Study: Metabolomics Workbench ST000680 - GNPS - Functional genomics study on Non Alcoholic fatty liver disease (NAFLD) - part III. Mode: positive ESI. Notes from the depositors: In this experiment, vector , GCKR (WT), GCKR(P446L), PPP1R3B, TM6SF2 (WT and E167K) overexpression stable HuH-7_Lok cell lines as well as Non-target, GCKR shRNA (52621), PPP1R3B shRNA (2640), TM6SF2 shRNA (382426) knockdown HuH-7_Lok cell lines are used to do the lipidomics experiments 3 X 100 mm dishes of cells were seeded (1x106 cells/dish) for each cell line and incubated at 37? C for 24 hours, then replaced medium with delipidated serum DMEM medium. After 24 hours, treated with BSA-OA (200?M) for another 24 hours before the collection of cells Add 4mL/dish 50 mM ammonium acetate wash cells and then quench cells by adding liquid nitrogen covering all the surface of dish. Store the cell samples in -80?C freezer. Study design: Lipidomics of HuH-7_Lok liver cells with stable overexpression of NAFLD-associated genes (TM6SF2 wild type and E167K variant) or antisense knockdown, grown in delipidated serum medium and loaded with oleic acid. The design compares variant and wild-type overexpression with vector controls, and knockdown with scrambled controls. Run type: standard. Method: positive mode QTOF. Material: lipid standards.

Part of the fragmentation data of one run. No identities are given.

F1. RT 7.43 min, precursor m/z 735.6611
MZ = [88.1130, 356.9725, 357.9770, 386.0076, 449.4691, 610.2540, 628.2606, 640.3137, 648.5497, 648.5856, 700.3871, 700.4189, 718.5010, 735.6599]
rel_int = [6, 3, 6, 3, 4, 18, 4, 11, 16, 4, 5, 4, 3, 100]

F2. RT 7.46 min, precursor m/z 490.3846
MZ = [83.0885, 100.1141, 165.0886, 207.1095, 212.1174, 305.1674, 317.1057, 391.2839, 455.2831, 455.3307, 455.3885, 473.2724, 473.3971, 490.3915]
rel_int = [4, 21, 7, 4, 3, 2, 3, 8, 3, 14, 3, 8, 12, 100]

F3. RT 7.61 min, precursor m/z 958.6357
MZ = [495.2625, 551.3264, 607.3887, 663.4515, 680.4766, 958.6299]
rel_int = [2, 4, 11, 100, 39, 9]

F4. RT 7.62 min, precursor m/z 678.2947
MZ = [133.0869, 291.2225, 291.2370, 341.2015, 535.3037, 551.3283, 580.5398, 607.4041, 661.4508, 663.4386, 663.4796]
rel_int = [17, 11, 11, 12, 15, 5, 55, 16, 87, 100, 9]

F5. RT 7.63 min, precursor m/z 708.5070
MZ = [383.1362, 439.2023, 495.2645, 551.3262, 607.3904, 663.4523, 708.5106]
rel_int = [1, 3, 13, 17, 27, 57, 100]

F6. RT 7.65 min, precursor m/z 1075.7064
MZ = [413.2655, 685.4318, 1075.7059]
rel_int = [14, 87, 100]

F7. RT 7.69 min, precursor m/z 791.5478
MZ = [87.0568, 129.1026, 184.0740, 185.0770, 685.4300, 685.4687, 789.0187, 791.5504]
rel_int = [10, 32, 22, 3, 6, 2, 1, 100]

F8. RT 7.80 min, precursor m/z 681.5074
MZ = [439.1996, 440.2078, 495.2638, 496.2688, 551.3287, 552.3319, 607.3918, 608.3939, 663.4541, 664.4564]
rel_int = [1, 3, 6, 11, 4, 16, 3, 26, 2, 100]

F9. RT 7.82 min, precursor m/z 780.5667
MZ = [86.0986, 101.1242, 118.0430, 118.1227, 474.3085, 475.3527, 744.4489, 744.4709, 745.6279, 745.6554, 780.5643]
rel_int = [1, 3, 2, 16, 1, 1, 1, 3, 3, 4, 100]

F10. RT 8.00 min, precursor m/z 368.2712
MZ = [88.1127, 89.1159, 90.1211, 199.9642, 263.9757, 307.9081, 323.3185, 333.1927, 333.2602, 333.2808, 351.1911, 351.2158, 351.2394, 351.2973]
rel_int = [100, 46, 11, 10, 2, 3, 6, 3, 3, 9, 4, 3, 7, 6]

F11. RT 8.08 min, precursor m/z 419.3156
MZ = [59.0674, 71.0846, 85.1038, 127.1463, 149.0224, 275.1683, 293.1741, 314.9629, 358.9674, 402.3478, 419.3107]
rel_int = [6, 33, 16, 27, 100, 7, 9, 5, 19, 75, 78]

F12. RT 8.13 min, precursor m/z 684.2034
MZ = [147.0646, 207.0322, 221.0825, 267.0139, 281.0494, 295.1020, 324.9844, 341.0142, 355.0677, 400.9900, 429.0851, 666.4704, 667.4703, 684.1976]
rel_int = [2, 3, 4, 1, 3, 1, 1, 12, 13, 2, 24, 2, 2, 100]

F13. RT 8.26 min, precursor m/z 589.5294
MZ = [59.0634, 301.1414, 311.2522, 311.2697, 533.4202, 571.5427, 589.5242]
rel_int = [13, 1, 4, 4, 2, 6, 100]

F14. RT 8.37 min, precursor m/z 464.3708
MZ = [74.0979, 88.1146, 147.0626, 149.0257, 167.0333, 171.1398, 343.0156, 354.3619, 382.4083, 429.2415, 431.0846, 447.1366, 447.3873, 464.3712]
rel_int = [48, 2, 2, 3, 1, 3, 6, 2, 6, 4, 8, 1, 1, 100]

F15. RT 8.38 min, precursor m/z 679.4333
MZ = [291.2303, 343.0530, 399.1218, 455.1833, 511.2429, 567.3025, 581.5264, 607.3631, 619.4860, 623.3644, 644.4549, 662.4346, 663.4413, 679.4385]
rel_int = [1, 2, 3, 9, 49, 26, 1, 2, 1, 32, 2, 2, 5, 100]

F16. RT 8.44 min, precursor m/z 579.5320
MZ = [301.1396, 579.5333]
rel_int = [100, 30]

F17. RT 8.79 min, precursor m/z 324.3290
MZ = [86.0987, 149.0223, 205.0882, 223.1120, 264.0071, 279.0949, 279.1608, 282.1740, 289.2018, 307.1718, 307.1882, 307.2276, 307.2518, 324.3277]
rel_int = [2, 49, 19, 2, 3, 1, 42, 4, 4, 2, 5, 3, 2, 100]

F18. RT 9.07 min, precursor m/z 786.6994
MZ = [88.1119, 184.0760, 208.0009, 516.2341, 579.5292, 601.5228, 664.9152, 685.4281, 685.4764, 688.8043, 699.4993, 699.5475, 699.6010, 786.7020]
rel_int = [7, 1, 5, 1, 4, 3, 1, 4, 1, 1, 2, 1, 3, 100]

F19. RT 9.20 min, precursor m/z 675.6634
MZ = [360.3521, 640.6277, 658.6387, 675.6630]
rel_int = [25, 100, 4, 21]

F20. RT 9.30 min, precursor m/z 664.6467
MZ = [384.1468, 439.2069, 440.2116, 495.2575, 495.2885, 496.2668, 551.3237, 552.3285, 607.3956, 608.3969, 629.5229, 647.5407, 662.3193, 664.6458]
rel_int = [1, 6, 5, 7, 2, 31, 7, 30, 6, 37, 7, 2, 2, 100]

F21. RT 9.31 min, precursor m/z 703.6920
MZ = [177.1134, 703.6982]
rel_int = [6, 100]

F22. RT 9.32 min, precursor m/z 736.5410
MZ = [74.0971, 179.0000, 431.2811, 439.3800, 447.2819, 663.4586, 683.5582, 683.6099, 701.5790, 701.6183, 718.5947, 719.5552, 719.5887, 736.5432]
rel_int = [5, 8, 9, 2, 3, 1, 4, 2, 40, 4, 3, 4, 9, 100]

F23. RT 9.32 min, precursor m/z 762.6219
MZ = [184.0716, 413.2707, 585.3268, 680.6192, 702.6122, 744.6222, 745.7549]
rel_int = [9, 4, 5, 100, 2, 3, 3]

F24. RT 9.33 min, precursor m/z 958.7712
MZ = [301.1423, 663.4545, 680.4587, 680.6190, 881.5407, 893.5991, 898.8724, 958.7751]
rel_int = [29, 17, 8, 100, 2, 2, 2, 60]

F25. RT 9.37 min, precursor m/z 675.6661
MZ = [360.3514, 640.6274, 658.6373, 675.6642]
rel_int = [13, 100, 3, 15]

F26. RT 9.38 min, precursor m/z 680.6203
MZ = [383.1385, 439.2026, 495.2652, 551.3265, 607.3858, 663.4514, 680.6193]
rel_int = [1, 2, 10, 11, 18, 55, 100]

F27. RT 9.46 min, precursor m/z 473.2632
MZ = [59.0633, 88.1128, 195.0547, 301.1463, 315.1903, 353.0734, 357.1521, 412.9199, 413.2692, 414.2651, 414.2918, 415.2661, 456.4081, 473.2629]
rel_int = [10, 1, 1, 6, 1, 1, 3, 1, 28, 4, 1, 4, 3, 100]

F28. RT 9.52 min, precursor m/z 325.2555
MZ = [88.1114, 149.0219, 150.0270, 204.9815, 205.0096, 206.0960, 242.1566, 264.9885, 265.1362, 279.1554, 280.1588, 284.1653, 306.9459, 325.2529]
rel_int = [74, 51, 38, 26, 23, 24, 24, 37, 18, 23, 80, 23, 35, 100]

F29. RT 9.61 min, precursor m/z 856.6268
MZ = [521.2407, 521.2695, 761.5031, 773.5405, 791.5502, 821.5989]
rel_int = [3, 2, 100, 61, 98, 29]

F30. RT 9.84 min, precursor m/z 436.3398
MZ = [149.0228, 167.0305, 217.0543, 261.0450, 263.0552, 279.1562, 302.1414, 375.9718, 377.1319, 391.2852, 395.1000, 401.2389, 419.3236, 436.3442]
rel_int = [41, 8, 7, 16, 4, 9, 4, 5, 48, 56, 7, 4, 10, 100]

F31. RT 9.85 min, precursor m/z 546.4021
MZ = [133.0855, 147.0833, 165.0945, 191.0997, 209.1152, 247.2065, 291.2370, 315.1777, 366.1436, 403.2196, 403.2383, 486.1608, 529.3715, 546.3990]
rel_int = [3, 1, 2, 2, 1, 4, 3, 3, 2, 4, 3, 2, 34, 100]

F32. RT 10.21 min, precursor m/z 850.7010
MZ = [281.0507, 295.0699, 547.3086, 547.3459, 577.5095, 773.6096, 785.6199, 799.6268, 815.6633, 817.6357, 817.6613, 833.6409, 833.6935, 850.6927]
rel_int = [5, 7, 3, 18, 4, 4, 11, 47, 100, 3, 5, 3, 16, 89]

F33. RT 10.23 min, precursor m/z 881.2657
MZ = [576.8023, 576.8225, 577.8036, 578.8127, 579.8197, 580.8254, 608.8599, 609.8879, 610.8873, 611.8693, 612.8919, 776.9323, 821.0485, 881.2594]
rel_int = [4, 3, 11, 14, 9, 3, 8, 4, 7, 7, 4, 5, 3, 100]

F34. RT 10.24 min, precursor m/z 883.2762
MZ = [577.7959, 578.8084, 579.8210, 580.8287, 581.8184, 581.8291, 605.4824, 610.8721, 611.8762, 612.8932, 613.8882, 674.9949, 823.1347, 883.2762]
rel_int = [2, 19, 15, 10, 1, 4, 2, 9, 10, 3, 4, 1, 2, 100]

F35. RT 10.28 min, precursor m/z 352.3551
MZ = [74.0977, 86.0973, 88.1102, 149.0241, 279.0904, 279.1638, 291.9813, 335.2216, 352.3573]
rel_int = [79, 1, 1, 1, 2, 1, 1, 1, 100]

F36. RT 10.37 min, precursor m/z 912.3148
MZ = [606.8447, 607.8502, 608.8576, 609.8630, 610.8719, 611.8780, 612.8828, 613.8851, 819.5343, 827.7092, 833.5399, 853.7238, 865.5790, 912.3076]
rel_int = [2, 17, 19, 11, 8, 10, 6, 2, 1, 1, 1, 1, 1, 100]

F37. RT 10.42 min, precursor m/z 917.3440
MZ = [610.9292, 611.8785, 612.8836, 613.8903, 614.8948, 914.4127, 917.3422]
rel_int = [1, 15, 77, 59, 10, 2, 100]

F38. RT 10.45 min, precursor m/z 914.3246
MZ = [608.8563, 609.8661, 610.8727, 611.8784, 612.8843, 613.8899, 614.8916, 911.4061, 914.3253]
rel_int = [4, 32, 36, 28, 16, 7, 1, 1, 100]

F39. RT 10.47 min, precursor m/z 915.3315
MZ = [609.8636, 610.8710, 611.8778, 612.8839, 613.8880, 614.8971, 915.3303]
rel_int = [3, 29, 31, 19, 7, 1, 100]

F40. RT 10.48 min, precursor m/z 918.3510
MZ = [612.8832, 613.8900, 614.8954, 915.4139, 918.3479]
rel_int = [10, 74, 10, 1, 100]

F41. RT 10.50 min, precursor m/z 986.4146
MZ = [86.0727, 88.1128, 612.9139, 986.4147]
rel_int = [2, 5, 1, 100]

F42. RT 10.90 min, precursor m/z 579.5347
MZ = [253.2496, 301.1409, 577.7060, 579.5348]
rel_int = [1, 81, 1, 100]

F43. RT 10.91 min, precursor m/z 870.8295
MZ = [579.5343, 580.5312, 581.5359, 582.5438, 583.5455, 870.8237]
rel_int = [1, 11, 30, 37, 19, 100]

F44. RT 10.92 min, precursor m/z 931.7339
MZ = [603.5449, 604.5535, 631.5702, 632.5639, 632.5834, 871.7230, 871.7733, 872.7313, 872.7589, 872.7933, 872.8290, 873.7729, 873.8063, 931.7293]
rel_int = [1, 1, 4, 2, 2, 2, 32, 2, 10, 1, 1, 12, 8, 100]

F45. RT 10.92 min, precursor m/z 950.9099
MZ = [102.1281, 579.5239, 872.8156, 950.9022]
rel_int = [23, 10, 4, 100]

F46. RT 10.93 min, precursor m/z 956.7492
MZ = [315.2272, 601.5190, 619.5417, 620.5464, 655.5455, 657.5902, 871.7677, 873.7791, 874.7380, 874.7756, 912.7561, 912.7833, 956.7453]
rel_int = [1, 2, 1, 1, 1, 1, 85, 2, 1, 3, 2, 2, 100]

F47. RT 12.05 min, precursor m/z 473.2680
MZ = [59.0635, 211.0062, 227.0005, 301.1385, 327.9316, 353.0847, 357.1465, 412.8990, 412.9296, 413.2638, 414.2672, 415.2790, 438.9378, 473.2639]
rel_int = [14, 3, 4, 8, 3, 5, 6, 6, 4, 48, 9, 7, 4, 100]

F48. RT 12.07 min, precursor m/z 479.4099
MZ = [88.1131, 89.1161, 413.2637]
rel_int = [100, 24, 1]

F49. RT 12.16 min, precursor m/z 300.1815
MZ = [88.1127, 130.9413, 180.9797, 186.9996, 197.9469, 239.9943, 240.0161, 244.0670, 258.9572, 265.1797, 265.2143, 283.1779, 283.2297, 283.2605]
rel_int = [10, 12, 8, 13, 9, 30, 7, 7, 13, 18, 7, 100, 16, 28]
